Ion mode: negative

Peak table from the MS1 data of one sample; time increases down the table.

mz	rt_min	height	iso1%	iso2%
306.783	0.12	1.9e1	-	-
217.829	0.14	1.1e1	-	-
628.656	0.14	4.1e0	-	-
363.735	0.15	1.0e1	-	-
258.822	0.15	4.1e0	-	-
548.605	0.17	6.1e0	-	-
340.852	0.19	6.1e0	-	-
308.872	0.19	5.1e0	-	-
433.684	0.19	4.1e0	-	-
220.834	0.20	1.2e1	-	-
302.785	0.22	2.2e1	-	-
450.761	0.22	8.1e0	-	-
374.718	0.22	5.1e0	-	-
246.935	0.24	2.8e1	-	-
365.700	0.24	7.1e0	-	-
262.857	0.24	4.1e0	-	-
144.901	0.26	1.5e1	-	-
103.921	0.27	1.0e1	-	-
140.899	0.29	1.4e1	-	-
216.827	0.29	1.1e1	-	-
146.897	0.31	2.5e1	-	-
240.862	0.31	9.2e0	-	-
318.765	0.31	8.1e0	-	-
104.930	0.31	6.1e0	-	-
145.897	0.32	1.4e1	-	-
163.891	0.32	1.1e1	-	-
296.792	0.32	1.0e1	-	-
217.824	0.32	9.1e0	-	-
461.768	0.32	8.1e0	-	-
585.605	0.32	6.1e0	-	-
235.818	0.32	6.1e0	-	-
190.889	0.34	1.3e1	-	-
392.835	0.34	9.7e0	-	-
244.860	0.34	9.1e0	-	-
388.819	0.34	8.7e0	-	-
441.670	0.34	6.1e0	-	-
655.633	0.34	3.0e0	-	-
174.865	0.36	6.1e0	-	-
308.785	0.37	2.3e1	-	-
394.831	0.37	1.2e1	-	-
305.790	0.39	2.0e1	-	-
218.832	0.39	1.1e1	-	-
233.815	0.39	9.1e0	-	-
305.786	0.41	2.7e1	-	-
144.895	0.41	2.1e1	-	-
137.009	0.41	1.2e1	-	-
177.867	0.41	1.0e1	-	-
116.930	0.41	9.1e0	-	-
188.886	0.41	9.1e0	-	-
396.826	0.41	8.1e0	-	-
215.819	0.41	6.1e0	-	-
249.808	0.41	6.1e0	-	-
116.964	0.41	6.1e0	-	-
429.790	0.41	5.1e0	-	-
220.826	0.43	9.1e0	-	-
101.966	0.44	5.1e0	-	-
140.901	0.46	1.8e1	-	-
103.919	0.46	8.1e0	-	-
456.762	0.46	5.1e0	-	-
787.455	0.46	3.0e0	-	-
276.794	0.48	4.1e0	-	-
517.628	0.48	4.1e0	-	-
305.780	0.49	1.9e1	-	-
144.899	0.51	2.8e1	-	-
214.824	0.51	8.0e0	-	-
146.900	0.53	2.7e1	-	-
302.791	0.53	1.8e1	-	-
142.902	0.53	1.2e1	-	-
115.922	0.53	5.1e0	-	-
406.794	0.53	3.0e0	-	-
258.837	0.54	7.1e0	-	-
247.938	0.56	1.9e1	-	-
451.666	0.58	4.1e0	-	-
304.788	0.60	2.7e1	-	-
450.768	0.61	6.1e0	-	-
316.870	0.61	3.5e0	-	-
102.945	0.63	1.1e1	-	-
143.898	0.65	1.9e1	-	-
304.954	0.97	2.7e1	-	-
191.021	1.00	2.7e1	-	-
392.916	1.02	2.0e1	-	-
254.891	1.04	2.6e1	-	-
259.897	1.04	2.2e1	-	-
173.009	1.07	2.3e1	-	-
278.909	1.07	1.6e1	-	-
146.898	1.09	2.3e1	-	-
408.784	1.11	1.7e1	-	-
452.032	1.11	1.6e1	-	-
629.978	1.12	2.6e1	-	-
324.954	1.12	2.2e1	-	-
437.656	1.14	1.9e1	-	-
244.860	1.14	1.7e1	-	-
549.919	1.14	1.3e1	-	-
401.786	1.16	2.6e1	-	-
463.928	1.16	2.0e1	-	-
240.860	1.16	1.7e1	-	-
143.897	1.16	1.2e1	-	-
427.959	1.17	2.3e1	-	-
430.954	1.17	1.7e1	-	-
128.034	1.17	1.5e1	-	-
